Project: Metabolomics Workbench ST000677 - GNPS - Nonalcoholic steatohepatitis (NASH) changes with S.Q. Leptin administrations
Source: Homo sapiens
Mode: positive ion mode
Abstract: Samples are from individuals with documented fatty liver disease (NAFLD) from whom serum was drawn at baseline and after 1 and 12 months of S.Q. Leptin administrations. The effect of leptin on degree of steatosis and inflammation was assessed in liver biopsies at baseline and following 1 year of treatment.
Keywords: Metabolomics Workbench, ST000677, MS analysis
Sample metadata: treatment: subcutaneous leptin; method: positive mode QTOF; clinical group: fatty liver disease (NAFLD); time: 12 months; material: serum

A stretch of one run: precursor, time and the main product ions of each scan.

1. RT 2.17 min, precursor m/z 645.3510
115.087 [17],
115.122 [4],
119.083 [3],
133.078 [2],
133.092 [1],
134.069 [1],
191.127 [2],
263.129 [2],
411.186 [3],
525.288 [3],
531.113 [3],
531.281 [5],
532.279 [27],
585.264 [3],
585.314 [2],
585.365 [6],
585.378 [4],
613.435 [2],
645.352 [100]

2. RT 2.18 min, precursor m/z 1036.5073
397.199 [5],
411.179 [3],
531.273 [100],
548.298 [48],
1036.508 [50]

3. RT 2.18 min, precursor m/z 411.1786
105.066 [2],
133.065 [50],
213.091 [4],
243.104 [5],
261.117 [4],
277.096 [2],
277.108 [2],
296.183 [3],
304.698 [2],
304.707 [3],
308.155 [3],
310.173 [32],
327.085 [2],
351.190 [5],
351.226 [23],
351.247 [2],
363.168 [2],
370.236 [5],
376.321 [2],
411.180 [100]

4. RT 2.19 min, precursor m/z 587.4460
218.202 [14],
219.166 [15],
235.204 [8],
253.236 [12],
264.238 [9],
279.219 [17],
281.248 [38],
282.250 [41],
289.234 [11],
299.252 [8],
300.261 [15],
309.208 [13],
317.267 [23],
318.269 [23],
460.406 [10],
471.094 [11],
516.455 [26],
527.301 [31],
527.366 [20],
529.311 [8],
531.119 [40],
534.455 [40],
551.304 [12],
551.448 [16],
552.465 [52],
569.416 [14],
569.457 [11],
570.481 [100]

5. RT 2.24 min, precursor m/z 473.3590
59.063 [5],
295.192 [10],
301.145 [1],
313.207 [1],
353.151 [6],
353.238 [4],
355.214 [4],
377.187 [1],
377.200 [1],
413.104 [1],
413.212 [1],
413.237 [1],
413.257 [2],
471.846 [1],
473.358 [100]

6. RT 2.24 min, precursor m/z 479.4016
59.064 [5],
88.113 [1],
237.123 [2],
272.142 [2],
299.189 [28],
319.208 [2],
359.200 [7],
359.215 [4],
359.240 [2],
377.188 [7],
378.195 [10],
378.215 [4],
405.318 [2],
419.184 [1],
419.328 [5],
419.368 [6],
425.370 [1],
426.349 [1],
433.391 [2],
443.300 [3],
443.360 [6],
443.397 [8],
461.186 [3],
461.349 [8],
461.376 [2],
461.403 [3],
462.361 [3],
479.398 [100]

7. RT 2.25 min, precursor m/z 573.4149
217.059 [1],
256.965 [1],
317.180 [1],
453.182 [13],
453.219 [1],
471.198 [1],
513.114 [1],
513.179 [1],
513.213 [3],
513.283 [1],
513.326 [8],
532.175 [4],
537.338 [1],
537.406 [1],
537.443 [1],
541.393 [1],
555.406 [1],
555.436 [3],
555.460 [1],
556.296 [1],
571.592 [1],
573.417 [100]

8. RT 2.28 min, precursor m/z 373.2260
67.054 [4],
81.071 [5],
95.087 [5],
109.101 [5],
110.104 [3],
121.099 [5],
122.103 [4],
123.117 [4],
137.130 [4],
148.122 [3],
150.137 [3],
161.133 [5],
162.132 [4],
164.150 [4],
165.160 [3],
176.151 [4],
180.182 [3],
245.225 [15],
246.228 [58],
263.236 [22],
264.238 [100],
282.246 [3],
295.192 [17],
337.279 [5],
338.274 [84],
355.218 [4],
355.276 [5],
356.287 [78]

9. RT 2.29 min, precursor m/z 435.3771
59.062 [46],
80.949 [42],
81.069 [4],
103.086 [5],
165.024 [3],
183.039 [6],
229.002 [24],
279.224 [6],
353.155 [11],
375.240 [7],
377.132 [13],
377.196 [31],
377.268 [100],
389.342 [5],
399.322 [18],
417.337 [33],
418.240 [7],
418.352 [4]

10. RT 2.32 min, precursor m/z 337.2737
59.063 [30],
67.057 [2],
79.051 [1],
81.069 [2],
95.088 [3],
109.103 [1],
111.125 [1],
161.126 [1],
163.148 [1],
175.150 [1],
201.049 [1],
216.947 [2],
245.229 [2],
263.241 [3],
279.088 [3],
295.191 [4],
296.196 [13],
319.267 [2],
319.312 [1],
337.271 [100]

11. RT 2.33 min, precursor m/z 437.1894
261.046 [2],
295.193 [16],
336.224 [2],
355.217 [2],
355.239 [1],
377.123 [5],
377.196 [32],
395.213 [1],
419.302 [1],
437.192 [100]

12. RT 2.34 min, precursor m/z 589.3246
59.062 [13],
311.253 [3],
531.271 [1],
587.452 [1],
587.545 [1],
589.325 [100]
